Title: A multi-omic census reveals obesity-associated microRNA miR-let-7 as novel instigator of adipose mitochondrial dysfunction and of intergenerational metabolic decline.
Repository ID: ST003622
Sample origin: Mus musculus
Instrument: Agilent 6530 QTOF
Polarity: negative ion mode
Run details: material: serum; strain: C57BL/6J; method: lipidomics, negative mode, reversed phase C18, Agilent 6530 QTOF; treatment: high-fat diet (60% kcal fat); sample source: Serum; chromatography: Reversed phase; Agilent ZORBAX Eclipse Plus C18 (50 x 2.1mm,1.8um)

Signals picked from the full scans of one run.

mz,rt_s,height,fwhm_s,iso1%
766.540,311,1.3e4,6,53
1622.131,311,1.1e4,6,103
870.578,311,1.1e4,5,-
894.563,311,1.0e4,7,52
1646.131,311,6.5e3,5,105
826.562,311,5.7e3,7,52
922.579,312,2.2e4,8,58
790.585,312,6.0e3,4,-
789.614,313,8.5e3,6,-
339.330,313,5.2e3,10,29
924.594,317,1.4e4,14,-
842.590,317,1.9e5,17,48
365.345,317,6.6e3,6,31
744.598,317,4.3e3,5,47
796.514,318,4.8e3,6,47
714.509,318,3.1e4,6,41
768.554,319,3.9e3,14,50
792.576,319,3.3e4,6,50
874.578,319,3.7e3,9,42
890.592,320,3.9e4,7,55
845.591,320,7.5e3,8,-
762.510,321,1.8e5,5,48
866.592,321,1.5e5,7,52
552.502,321,4.7e3,9,-
614.538,321,1.9e4,6,42
948.595,321,1.2e4,8,57
845.518,321,1.1e4,4,-
738.509,322,6.2e4,6,45
844.572,322,2.6e4,4,-
554.517,322,1.0e4,6,41
926.596,322,3.5e3,11,-
820.516,322,9.4e3,6,49
925.598,324,7.9e3,13,-
655.424,324,4.2e3,6,50
582.512,324,8.4e3,5,43
565.449,326,4.4e3,15,-
637.470,326,5.6e3,5,44
830.592,327,2.0e4,6,54
815.627,327,3.9e3,6,-
740.524,329,4.5e4,6,45
822.535,329,7.8e3,4,51
878.596,329,6.4e3,9,55
901.598,330,1.5e4,9,-
848.588,330,5.6e3,8,62
818.593,331,3.4e5,7,47
788.525,331,4.2e4,5,52
824.580,331,7.7e3,7,57
744.557,331,6.5e3,7,47
1578.161,331,4.1e3,6,91
854.591,331,1.5e4,8,50
872.565,331,4.6e3,7,47
764.525,332,1.0e5,5,45
900.595,332,2.6e4,9,-
846.529,332,1.3e4,7,54
902.601,332,4.5e3,11,-
982.596,334,5.7e3,12,61
850.598,335,5.5e3,9,55
726.590,336,1.4e4,6,46
826.597,336,1.3e4,7,54
786.611,336,1.3e4,6,52
841.603,336,4.3e3,10,-
353.346,337,4.5e3,12,27
387.030,337,1.0e4,9,14
856.603,337,3.5e3,15,51
223.024,338,3.7e4,24,8
381.012,338,6.5e3,27,-
194.993,338,1.6e4,30,-
157.002,339,5.4e3,34,-
305.027,339,2.5e4,11,12
463.015,339,5.1e3,11,17
239.100,340,4.0e3,31,22
698.515,341,1.1e4,7,44
828.519,341,2.2e4,5,48
716.525,341,5.9e3,9,45
746.515,342,1.4e5,7,48
1008.613,342,6.3e3,6,60
852.612,343,1.1e4,6,51
804.518,343,1.1e4,5,54
722.514,344,9.1e4,6,45
626.539,344,5.3e3,6,42
700.527,344,3.5e3,9,45
596.528,345,1.0e5,6,39
926.610,345,3.4e4,8,53
536.507,345,1.1e4,6,36
820.573,345,4.4e3,8,46
874.618,346,8.8e3,6,71
748.529,346,8.4e4,10,47
770.571,346,1.7e4,7,48
1630.192,346,1.5e4,5,97
830.577,346,1.0e4,6,52
904.630,346,5.1e3,7,57
844.609,347,1.1e6,6,53
844.837,347,8.1e4,3,-
898.587,347,1.1e4,5,-
724.527,348,2.5e4,9,41
234.980,348,3.9e3,12,-
832.600,349,4.2e3,11,47
892.608,349,1.5e5,6,55
1654.192,349,8.9e3,6,104
974.610,350,4.2e3,12,62
868.609,350,8.2e5,6,54
772.531,350,4.8e4,5,49
898.610,350,9.3e3,4,64
1678.194,350,7.9e3,6,105
854.587,350,7.4e3,8,54
752.604,350,4.1e3,5,55
812.626,350,3.6e3,7,55
794.571,351,1.4e4,6,46
922.585,351,7.9e3,7,54
726.541,351,3.8e3,10,40
872.620,352,6.1e3,8,-
818.623,352,4.7e3,6,-
830.552,352,4.5e3,5,-
774.542,353,9.1e3,8,40
950.610,354,2.6e4,10,59
591.429,354,8.0e3,5,38
817.643,354,6.1e3,9,-
804.613,354,5.2e3,8,51
547.438,354,3.5e3,6,44
750.540,355,1.3e4,14,46
1032.612,357,4.9e3,9,60
740.605,357,3.7e3,6,54
157.003,357,4.8e3,11,-
742.541,358,1.1e5,6,45
824.544,358,2.0e4,6,46
772.626,358,5.8e3,7,55
895.626,359,8.7e3,6,-
820.607,359,2.0e4,7,55
598.544,360,2.5e4,6,41
790.541,361,4.0e4,6,52
367.361,361,1.8e4,12,30
766.541,362,2.0e5,6,47
848.545,362,3.2e4,6,50
930.553,362,4.9e3,7,-
952.625,363,1.5e4,8,59
642.569,363,7.3e3,6,43
582.548,363,3.8e3,7,45
870.623,364,1.0e5,7,50
1034.626,364,5.9e3,7,52
700.530,364,5.6e3,7,50
873.622,365,4.5e3,5,-
473.403,365,3.9e4,12,33
561.455,366,4.3e3,5,42
858.624,367,8.3e3,7,53
843.660,368,1.3e4,7,-
1010.628,370,6.0e3,11,-
894.623,371,1.3e4,8,53
846.624,371,1.4e5,8,50
928.626,371,2.0e4,9,54
1011.632,372,3.7e3,10,39
882.624,372,6.0e3,9,54
869.663,373,2.0e4,9,-
969.611,374,3.8e3,6,58
915.601,375,8.2e3,6,60
831.657,376,6.6e3,7,53
754.621,377,6.0e4,6,50
814.642,377,5.0e4,6,49
487.382,377,8.9e3,8,40
896.642,377,1.7e4,9,47
854.629,377,6.9e3,7,62
381.377,378,7.3e3,19,32
790.597,378,7.0e3,7,57
561.455,380,4.9e3,7,44
857.672,380,8.7e3,7,52
726.546,381,1.6e4,6,44
856.550,382,1.6e4,6,57
744.556,382,8.4e3,7,45
774.546,382,1.0e5,6,48
938.555,382,4.3e3,7,54
780.637,383,2.5e4,16,53
840.657,383,2.0e4,7,53
914.556,383,3.8e3,5,62
874.649,383,3.7e3,18,-
832.549,384,1.4e4,6,52
750.546,384,8.4e4,6,47
872.640,384,1.9e4,13,-
728.561,385,1.9e4,7,46
810.565,386,4.2e3,7,45
776.561,386,8.5e4,7,47
816.651,386,1.8e4,7,49
858.566,387,1.4e4,7,54
940.579,387,4.4e3,5,56
624.559,388,1.7e4,6,46
954.643,388,3.9e3,14,-
752.561,388,7.4e4,6,44
834.563,388,1.3e4,7,51
916.569,388,4.2e3,7,50
873.643,389,1.1e4,13,-
621.476,391,6.7e3,9,40
896.642,392,1.4e4,8,51
922.658,392,6.3e3,10,55
842.671,392,2.2e4,7,58
844.649,392,5.6e3,4,-
605.481,395,2.5e4,6,41
927.678,395,1.4e4,7,58
920.645,395,5.9e3,10,59
845.676,395,7.6e4,7,52
1009.680,395,5.3e3,7,67
778.576,396,2.3e4,7,46
806.652,396,2.1e4,6,54
